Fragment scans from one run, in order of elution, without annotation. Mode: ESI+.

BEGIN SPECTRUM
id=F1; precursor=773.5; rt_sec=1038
# m/z (Th),RelativeIntensity
773.5,100
495.3,19
226.9,13
496.3,11
519.3,8
497.3,7
206.6,5
771.5,5
87.3,5
430.9,5
357.1,5
63.9,5
771.5,4
521.3,4
184.9,4
312.3,4
362.9,4
145.0,4
537.9,4
663.4,4
700.3,4
465.2,4
493.3,4
773.4,4
101.2,4
127.0,4
625.1,4
589.5,4
771.7,4
379.9,3
499.4,3
743.5,3
773.3,3
476.5,3
522.3,3
159.0,3
END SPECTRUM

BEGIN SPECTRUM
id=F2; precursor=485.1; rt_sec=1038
# m/z (Th),RelativeIntensity
485.1,100
482.3,7
482.8,6
482.3,5
219.0,4
153.9,4
95.6,4
356.3,4
423.3,4
429.2,4
482.4,3
471.4,3
280.9,3
483.4,3
484.7,3
443.3,3
483.2,3
140.1,3
269.8,3
331.6,3
352.0,3
482.5,3
485.0,3
231.1,3
485.4,3
345.2,3
357.3,3
451.3,3
483.3,3
485.2,3
149.1,3
441.3,3
485.0,3
301.6,2
353.1,2
442.3,2
END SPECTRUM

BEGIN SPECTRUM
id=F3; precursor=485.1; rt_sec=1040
# m/z (Th),RelativeIntensity
485.1,100
483.3,4
482.3,3
483.4,3
357.4,2
485.4,2
270.4,2
333.7,2
216.9,2
363.3,2
430.9,2
299.1,2
408.9,2
485.0,2
383.3,1
159.0,1
184.8,1
431.8,1
109.1,1
447.8,1
482.4,1
416.5,1
433.3,1
133.0,1
225.1,1
451.9,1
470.0,1
364.2,1
403.8,1
479.8,1
181.0,1
395.4,1
441.3,1
463.1,1
234.5,1
316.7,1
END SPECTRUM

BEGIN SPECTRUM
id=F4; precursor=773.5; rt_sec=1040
# m/z (Th),RelativeIntensity
773.5,100
495.3,20
496.3,17
519.3,14
159.0,9
771.5,9
520.3,9
771.5,8
497.3,7
773.8,7
97.1,7
242.9,7
184.1,6
185.1,5
211.2,5
235.2,5
228.0,5
563.0,5
771.1,5
400.0,5
90.4,5
127.0,5
442.9,5
495.1,5
548.0,5
185.0,5
291.2,5
311.2,5
363.3,5
430.9,5
335.9,4
553.4,4
771.6,4
226.9,4
736.0,4
135.1,4
END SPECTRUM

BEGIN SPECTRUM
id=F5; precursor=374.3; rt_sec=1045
# m/z (Th),RelativeIntensity
374.3,100
200.1,9
374.5,8
205.9,7
356.7,7
361.4,7
305.2,6
348.0,6
52.2,6
329.2,6
146.8,6
227.0,6
214.6,6
313.2,5
57.2,5
148.6,5
346.3,5
329.1,5
END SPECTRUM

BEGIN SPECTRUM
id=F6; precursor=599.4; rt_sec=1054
# m/z (Th),RelativeIntensity
599.4,100
366.5,10
95.1,9
404.2,9
467.3,9
341.3,9
170.8,8
170.5,8
570.0,8
247.1,7
205.1,7
138.1,7
247.1,7
500.8,7
599.3,7
338.6,7
238.7,6
417.1,6
584.4,6
437.4,6
507.2,6
599.3,6
END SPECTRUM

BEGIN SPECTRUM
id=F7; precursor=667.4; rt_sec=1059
# m/z (Th),RelativeIntensity
599.5,100
600.5,35
601.5,18
621.4,14
667.5,11
601.4,11
214.8,9
227.0,8
357.8,8
379.9,8
133.1,7
622.4,7
296.9,7
597.4,7
242.9,7
490.9,6
226.9,6
441.3,6
604.2,6
337.1,6
182.9,6
551.3,6
498.9,6
316.3,5
469.3,5
602.5,5
274.7,5
667.4,5
576.9,5
599.4,5
289.9,5
362.8,5
382.4,5
636.4,4
664.4,4
END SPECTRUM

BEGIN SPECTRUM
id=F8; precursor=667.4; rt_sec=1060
# m/z (Th),RelativeIntensity
599.4,100
600.5,28
159.0,12
601.4,10
621.5,9
329.2,8
311.3,8
662.2,7
399.4,7
524.5,7
599.4,7
582.3,7
226.9,7
233.2,7
535.0,7
599.9,7
455.3,7
667.1,7
239.1,6
331.2,6
663.5,6
349.3,6
622.4,6
664.5,6
362.9,6
466.2,6
145.0,6
301.2,6
440.1,6
496.3,6
600.4,6
608.1,6
667.4,6
667.7,6
296.4,5
407.3,5
END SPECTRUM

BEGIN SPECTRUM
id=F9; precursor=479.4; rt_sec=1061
# m/z (Th),RelativeIntensity
479.4,100
461.4,24
462.4,14
159.5,9
321.3,8
421.3,8
322.3,8
294.2,8
72.3,8
476.3,7
202.0,7
390.3,7
462.5,7
451.5,7
477.6,7
353.2,6
479.7,6
175.1,6
46.7,6
241.4,6
379.3,6
477.3,6
372.2,6
424.4,6
477.2,6
342.7,6
422.4,6
232.1,6
338.3,6
379.2,6
445.3,6
223.1,5
280.1,5
387.1,5
461.7,5
204.4,5
END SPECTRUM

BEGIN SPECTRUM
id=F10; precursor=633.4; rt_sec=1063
# m/z (Th),RelativeIntensity
633.4,100
430.9,20
362.9,17
226.9,15
173.1,11
633.1,9
219.7,9
337.8,8
477.6,8
615.5,8
625.3,7
599.4,7
177.5,7
631.1,7
631.6,7
633.2,7
269.0,7
497.2,7
584.1,6
633.6,6
158.0,6
426.1,6
501.5,6
513.7,6
610.8,6
159.0,6
598.9,6
601.6,6
620.2,6
389.3,6
633.5,5
631.4,5
630.4,5
END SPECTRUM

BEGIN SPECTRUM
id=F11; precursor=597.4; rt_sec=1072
# m/z (Th),RelativeIntensity
597.4,100
297.1,10
225.0,10
540.1,9
595.4,9
526.4,9
300.1,8
475.4,8
356.1,8
357.1,8
139.1,8
58.4,7
531.1,7
595.5,7
299.1,7
312.7,7
226.9,7
474.4,7
464.1,7
595.4,7
597.7,7
597.5,5
END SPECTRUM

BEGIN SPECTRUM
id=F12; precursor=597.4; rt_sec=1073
# m/z (Th),RelativeIntensity
597.4,100
595.4,10
121.0,6
435.4,5
483.7,5
297.1,5
353.3,5
143.8,5
199.2,5
564.3,5
227.0,5
137.0,5
240.2,4
232.2,4
295.0,4
159.0,4
294.9,4
457.4,4
493.6,4
583.3,4
597.3,4
304.2,4
370.6,4
506.3,4
533.3,4
224.1,4
595.3,4
466.6,4
579.4,4
587.7,4
594.6,4
313.3,4
571.2,4
594.5,4
595.9,4
287.2,3
END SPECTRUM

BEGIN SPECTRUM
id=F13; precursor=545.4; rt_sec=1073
# m/z (Th),RelativeIntensity
545.4,100
543.1,16
511.3,14
512.3,11
54.6,10
446.5,9
530.5,9
225.1,9
227.5,8
179.9,8
507.4,8
545.2,8
105.3,8
407.2,8
417.3,7
179.1,7
242.9,7
184.9,7
441.3,7
211.1,7
387.2,7
61.7,7
119.0,7
464.2,7
532.1,7
101.1,6
487.1,6
543.4,6
159.1,6
237.1,6
173.1,6
252.9,6
542.1,5
499.4,5
END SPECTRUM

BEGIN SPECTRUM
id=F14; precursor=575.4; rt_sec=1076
# m/z (Th),RelativeIntensity
395.4,100
396.4,36
377.4,36
359.4,27
575.4,21
351.4,17
413.4,13
573.4,13
85.8,11
101.1,10
151.2,10
165.9,10
180.8,10
64.9,9
575.1,9
251.3,9
350.3,9
243.4,9
214.7,9
159.0,8
187.2,8
121.1,8
261.1,8
261.2,8
282.3,8
127.8,8
196.3,8
369.3,8
75.8,8
109.1,8
135.1,8
154.0,8
56.8,8
349.3,8
390.6,8
395.2,8
END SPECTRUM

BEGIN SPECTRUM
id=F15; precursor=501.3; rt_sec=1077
# m/z (Th),RelativeIntensity
501.3,100
226.9,32
499.3,16
460.3,12
194.2,10
469.4,10
498.3,10
51.6,10
206.5,9
475.8,9
437.2,9
329.0,9
203.1,8
363.9,8
362.9,8
308.9,8
467.3,8
240.9,8
441.3,8
159.0,7
455.3,7
107.1,7
470.8,7
252.9,7
257.0,7
499.4,5
END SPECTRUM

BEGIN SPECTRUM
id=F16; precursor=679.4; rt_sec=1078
# m/z (Th),RelativeIntensity
679.4,100
677.4,28
227.0,10
311.3,9
543.4,9
676.5,7
219.2,7
294.2,7
194.1,7
679.3,7
531.4,7
147.1,6
317.5,6
587.8,6
649.8,6
660.8,6
677.5,6
474.2,6
204.1,6
218.1,6
340.3,6
371.2,6
399.2,6
436.9,6
203.0,6
414.0,6
50.2,6
401.2,6
242.9,6
323.2,6
487.9,6
676.3,6
307.0,5
442.9,5
523.5,5
563.9,5
END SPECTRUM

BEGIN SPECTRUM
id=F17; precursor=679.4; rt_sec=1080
# m/z (Th),RelativeIntensity
679.4,100
677.4,21
642.4,13
146.1,11
340.1,8
390.2,8
634.2,8
238.2,8
464.1,7
226.9,7
136.0,7
300.2,7
153.1,7
489.8,7
511.3,7
615.3,6
405.1,6
557.1,6
610.1,6
676.5,6
271.2,6
405.9,6
674.4,6
676.6,6
301.2,6
435.2,6
549.4,6
437.2,6
613.9,6
679.6,6
159.0,6
386.0,6
416.4,6
446.2,6
647.4,6
147.1,6
END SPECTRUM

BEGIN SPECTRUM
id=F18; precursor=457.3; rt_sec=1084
# m/z (Th),RelativeIntensity
457.3,100
455.3,59
201.1,9
95.1,8
455.4,8
199.2,7
233.8,7
335.3,7
130.7,7
242.9,7
361.1,6
331.2,6
221.1,6
187.1,6
276.1,6
454.8,6
241.8,6
245.2,6
149.1,5
65.6,5
303.0,5
416.2,5
455.2,5
121.0,5
137.1,5
175.0,5
383.3,5
213.7,5
455.2,5
455.7,5
457.2,5
220.8,5
454.3,5
159.0,5
261.5,5
315.2,5
END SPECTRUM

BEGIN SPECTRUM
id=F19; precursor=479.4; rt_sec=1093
# m/z (Th),RelativeIntensity
479.4,100
421.4,27
461.4,25
462.4,24
477.3,12
441.3,11
479.3,10
226.1,9
104.5,8
463.4,8
226.2,8
257.9,8
371.2,7
421.4,7
331.9,7
425.3,7
440.1,7
173.2,7
179.7,7
217.1,7
319.1,7
351.4,7
438.3,7
263.2,6
477.4,6
211.8,6
226.9,6
321.3,6
191.1,6
225.2,6
345.2,6
477.0,6
227.9,6
343.2,6
403.3,6
409.2,6
END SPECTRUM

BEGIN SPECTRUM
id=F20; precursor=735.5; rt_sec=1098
# m/z (Th),RelativeIntensity
735.5,100
226.9,20
735.6,17
267.9,13
480.4,12
261.1,11
425.8,11
518.5,11
287.2,10
610.9,10
665.4,10
91.8,10
236.1,10
296.0,10
371.1,10
401.9,10
706.5,10
315.2,10
600.4,10
455.3,9
517.8,9
733.5,9
335.3,9
499.9,9
73.4,9
339.6,9
714.7,9
336.9,9
481.4,9
517.3,9
733.7,9
217.1,8
294.9,8
302.1,8
441.1,8
281.0,8
END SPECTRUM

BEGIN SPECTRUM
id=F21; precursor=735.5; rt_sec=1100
# m/z (Th),RelativeIntensity
735.5,100
226.9,18
731.5,13
474.4,11
735.4,8
474.4,7
735.3,7
333.2,7
362.9,7
631.4,7
653.9,7
182.0,7
456.3,7
503.1,7
226.9,6
306.9,6
430.9,6
228.0,6
301.1,6
601.2,6
735.4,6
250.1,6
290.2,6
359.3,6
599.5,6
711.1,6
281.0,6
287.2,6
569.3,6
733.6,6
134.1,6
645.5,6
650.4,6
236.1,5
420.1,5
463.3,5
END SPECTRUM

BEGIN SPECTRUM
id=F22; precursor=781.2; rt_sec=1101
# m/z (Th),RelativeIntensity
781.2,100
779.5,33
184.1,25
159.0,14
294.9,11
430.9,11
781.5,11
371.2,10
696.5,9
121.1,9
778.5,9
338.3,8
489.7,8
84.5,8
201.0,8
777.9,8
306.9,7
285.1,7
337.1,7
540.9,7
470.3,7
479.9,7
749.5,7
226.9,7
737.1,7
764.2,7
775.5,7
138.9,7
266.0,7
302.0,7
409.2,7
440.9,7
510.9,7
607.2,7
634.4,7
778.5,7
END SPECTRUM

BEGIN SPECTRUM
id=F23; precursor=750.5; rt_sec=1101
# m/z (Th),RelativeIntensity
750.5,100
200.9,17
320.3,12
304.3,12
323.2,11
714.6,11
443.3,11
281.2,10
711.0,10
81.9,10
226.9,9
446.9,9
729.7,9
364.9,9
471.3,9
496.3,9
331.2,9
447.9,9
518.3,9
662.4,9
749.0,9
111.1,8
217.2,8
233.2,8
446.9,8
486.4,8
685.5,8
730.5,8
306.9,8
317.6,8
686.4,8
289.2,8
298.9,8
335.2,8
488.4,8
735.6,8
END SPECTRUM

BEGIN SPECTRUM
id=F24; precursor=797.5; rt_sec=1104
# m/z (Th),RelativeIntensity
797.5,100
519.3,41
797.2,17
520.3,10
335.3,7
336.3,5
455.3,5
795.5,4
521.3,4
751.7,4
96.7,3
321.9,3
780.3,3
91.0,3
215.2,3
115.5,3
794.5,3
797.4,3
226.2,3
462.2,3
201.2,3
203.1,3
226.9,3
522.3,3
272.2,3
457.3,3
698.5,3
730.5,3
216.9,3
376.3,3
476.2,3
359.1,3
377.3,3
537.5,3
541.2,3
447.9,3
END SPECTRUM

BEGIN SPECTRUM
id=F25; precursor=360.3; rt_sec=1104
# m/z (Th),RelativeIntensity
360.3,100
159.0,22
226.9,17
285.8,8
175.2,8
341.3,7
229.3,7
127.9,7
162.8,6
237.1,6
302.1,6
226.5,6
358.3,6
360.2,5
151.5,5
253.2,5
END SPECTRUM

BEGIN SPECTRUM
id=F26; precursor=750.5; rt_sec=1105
# m/z (Th),RelativeIntensity
750.6,100
361.3,9
130.1,8
226.9,8
671.6,8
644.4,8
742.1,8
177.0,8
448.9,8
159.0,8
355.3,8
363.0,8
701.4,8
173.1,7
217.1,7
351.3,7
587.5,7
341.9,7
388.8,7
397.3,7
478.3,7
611.4,7
611.3,7
358.7,7
469.4,7
383.1,6
240.9,6
373.8,6
455.3,6
490.4,6
565.1,6
589.5,6
545.8,6
609.3,6
736.6,6
236.1,6
END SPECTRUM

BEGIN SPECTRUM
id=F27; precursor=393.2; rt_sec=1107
# m/z (Th),RelativeIntensity
393.2,100
393.1,4
236.0,4
255.0,4
341.5,4
167.0,4
372.8,3
177.8,3
197.2,3
198.0,3
214.9,3
350.2,3
205.2,3
365.9,3
393.5,3
262.8,3
292.2,3
355.2,3
391.2,3
172.0,3
351.1,3
375.4,3
391.3,3
393.1,3
55.6,3
391.1,2
END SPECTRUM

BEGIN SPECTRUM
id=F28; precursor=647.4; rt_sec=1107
# m/z (Th),RelativeIntensity
647.4,100
309.2,12
645.4,10
226.9,10
647.6,8
243.9,8
217.1,7
308.2,7
305.2,7
606.8,6
262.9,6
360.3,6
324.1,6
173.1,6
279.2,5
292.3,5
631.6,5
643.6,5
266.0,5
314.2,5
305.0,5
379.9,5
469.4,5
601.4,5
644.7,5
645.5,5
85.5,5
310.3,5
316.2,5
376.3,5
443.9,5
242.9,5
294.9,5
345.1,5
288.3,5
308.2,5
END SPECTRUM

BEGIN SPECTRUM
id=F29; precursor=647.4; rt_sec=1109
# m/z (Th),RelativeIntensity
647.4,100
309.2,19
447.9,14
360.3,10
647.1,8
227.0,8
601.8,7
220.3,6
614.4,6
307.1,6
579.1,6
643.2,6
56.7,6
173.1,6
552.3,6
632.6,6
244.0,5
308.3,5
312.2,5
311.3,5
193.1,5
309.1,5
601.4,5
179.2,5
513.4,5
631.6,5
140.1,5
150.0,5
243.9,5
376.3,5
459.4,5
182.1,4
482.5,4
514.2,4
585.5,4
645.6,4
END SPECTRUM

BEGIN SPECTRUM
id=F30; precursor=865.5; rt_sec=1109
# m/z (Th),RelativeIntensity
797.5,100
798.5,55
865.7,50
519.3,33
799.5,18
361.3,16
863.8,13
520.3,13
522.3,13
179.0,12
391.2,12
439.1,11
323.2,11
313.0,11
81.3,11
287.1,11
462.4,10
375.2,10
388.9,10
524.4,10
179.0,10
613.4,10
819.5,10
130.1,10
514.3,10
515.4,10
526.3,10
190.7,9
397.2,9
455.3,9
541.3,9
395.0,9
481.4,9
485.9,9
358.8,9
445.6,9
END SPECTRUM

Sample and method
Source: Peltigera hymenina (lichen)
MS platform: maXis
Method: UHPLC C18, Maxis Q-TOF, positive ESI
Material: lichen surface scrape
Extract: 50:50 acetonitrile/water
Title: Peltigera sp Lichen Average Surface Scrape
MassIVE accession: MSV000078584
